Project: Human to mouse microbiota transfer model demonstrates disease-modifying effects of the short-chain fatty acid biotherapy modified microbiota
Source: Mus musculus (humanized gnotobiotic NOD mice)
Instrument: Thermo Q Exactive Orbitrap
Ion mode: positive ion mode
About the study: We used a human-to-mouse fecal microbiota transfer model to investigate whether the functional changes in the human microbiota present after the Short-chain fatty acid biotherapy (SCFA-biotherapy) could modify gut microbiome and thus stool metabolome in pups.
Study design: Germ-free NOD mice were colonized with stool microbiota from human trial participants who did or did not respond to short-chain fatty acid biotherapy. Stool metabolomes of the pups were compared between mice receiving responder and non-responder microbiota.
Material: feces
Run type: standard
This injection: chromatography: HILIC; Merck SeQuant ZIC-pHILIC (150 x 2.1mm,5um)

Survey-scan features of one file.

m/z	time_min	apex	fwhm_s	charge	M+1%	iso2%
253.9238	10.50	9.7e4	11	-	-	-
256.1657	10.50	9.5e4	11	-	-	-
340.2263	10.51	2.3e5	19	-	-	-
233.1561	10.51	1.8e5	14	-	-	-
183.1022	10.51	1.2e5	14	-	-	-
194.1093	10.51	1.1e5	6	-	-	-
212.0789	10.53	3.5e5	18	-	-	-
453.4104	10.53	1.3e5	6	-	-	-
196.0816	10.53	1.1e5	12	-	-	-
231.1735	10.53	1.0e5	4	-	-	-
132.1022	10.55	2.8e5	21	-	-	-
88.0758	10.55	2.8e5	12	-	-	-
212.0556	10.55	2.6e5	8	-	-	-
212.0680	10.55	2.5e5	11	-	-	-
418.8508	10.55	1.2e5	17	-	-	-
471.3501	10.56	1.9e5	10	-	-	-
313.1764	10.56	1.6e5	16	-	-	-
552.8118	10.56	1.3e5	24	-	-	-
86.0966	10.56	9.6e4	11	-	-	-
204.1236	10.58	1.3e5	15	-	-	-
261.1213	10.58	9.9e4	19	-	-	-
968.7762	10.58	9.7e4	21	-	-	-
332.8697	10.58	9.6e4	7	-	-	-
100.1120	10.59	2.5e5	10	-	-	-
307.2134	10.59	1.3e5	10	-	-	-
254.0889	10.59	1.2e5	14	-	-	-
211.1812	10.59	1.2e5	23	-	-	-
227.1995	10.59	1.0e5	11	-	-	-
261.0884	10.61	2.3e5	16	-	-	-
340.2042	10.61	1.5e5	8	-	-	-
241.1024	10.61	1.2e5	14	-	-	-
129.1025	10.61	1.0e5	25	-	-	-
652.7600	10.61	9.8e4	6	-	-	-
156.0658	10.63	1.9e5	20	-	-	-
173.1078	10.63	1.8e5	35	-	-	-
472.3790	10.63	1.2e5	24	-	-	-
294.2070	10.63	9.2e4	14	-	-	-
190.0504	10.63	9.1e4	11	-	-	-
240.1100	10.64	2.4e5	12	-	-	-
210.1969	10.64	1.1e5	13	-	-	-
145.0974	10.64	1.1e5	20	-	-	-
358.8940	10.64	1.0e5	25	-	-	-
147.1132	10.64	9.9e4	15	-	-	-
340.3157	10.66	1.5e5	7	-	-	-
246.1340	10.66	1.5e5	21	-	-	-
392.2878	10.66	1.2e5	30	-	-	-
456.3526	10.66	1.2e5	25	-	-	-
126.0552	10.66	1.0e5	22	-	-	-
480.8531	10.66	1.0e5	19	-	-	-
262.1441	10.67	1.6e5	15	-	-	-
674.8404	10.67	1.3e5	7	-	-	-
212.1753	10.67	1.3e5	8	-	-	-
221.1175	10.67	1.0e5	17	-	-	-
822.7962	10.67	9.5e4	13	-	-	-
131.1627	10.67	9.2e4	10	-	-	-
732.7994	10.69	1.4e5	9	-	-	-
186.1495	10.69	1.4e5	11	-	-	-
413.7915	10.69	1.3e5	22	-	-	-
113.0711	10.69	1.1e5	31	-	-	-
136.9502	10.69	1.0e5	14	-	-	-
89.1075	10.69	1.0e5	30	-	-	-
194.1456	10.71	1.7e5	37	-	-	-
235.1181	10.71	1.3e5	15	-	-	-
86.0601	10.71	1.2e5	27	-	-	-
172.1702	10.71	1.1e5	9	-	-	-
143.0820	10.71	1.1e5	8	-	-	-
340.0423	10.71	1.1e5	19	-	-	-
208.0611	10.72	2.3e5	14	-	-	-
340.3386	10.72	1.6e5	6	-	-	-
418.8533	10.72	1.2e5	14	-	-	-
360.1815	10.72	1.1e5	18	-	-	-
227.1392	10.72	1.1e5	10	-	-	-
162.0765	10.72	1.1e5	5	-	-	-
158.1654	10.72	1.1e5	19	-	-	-
239.1501	10.72	1.0e5	13	-	-	-
255.0980	10.74	6.9e5	431	-	-	-
116.1436	10.74	2.2e5	67	-	-	-
285.2415	10.74	1.2e5	18	-	-	-
215.1758	10.74	1.0e5	10	-	-	-
227.1523	10.74	9.4e4	9	-	-	-
212.1122	10.75	4.6e5	26	-	-	-
208.9392	10.75	1.3e5	25	-	-	-
88.0757	10.77	2.5e5	12	-	-	-
252.1592	10.77	1.2e5	23	-	-	-
180.0446	10.77	1.1e5	25	-	-	-
226.1080	10.80	5.5e5	39	-	-	-
133.0650	10.80	4.1e5	39	-	-	-
100.0758	10.80	2.3e5	44	-	-	-
132.0659	10.80	1.5e5	23	-	-	-
183.0658	10.80	1.4e5	7	-	-	-
414.8503	10.80	1.3e5	10	-	-	-
452.3561	10.80	1.2e5	18	-	-	-
508.8466	10.80	9.9e4	7	-	-	-
105.0701	10.82	1.5e5	14	-	-	-
271.1121	10.82	1.3e5	8	-	-	-
212.0620	10.83	7.0e5	5	-	-	-
308.0581	10.83	6.0e5	20	-	-	-
152.0739	10.83	4.0e5	9	-	-	-
225.1436	10.83	1.6e5	37	-	-	-
252.0483	10.83	1.3e5	19	-	-	-
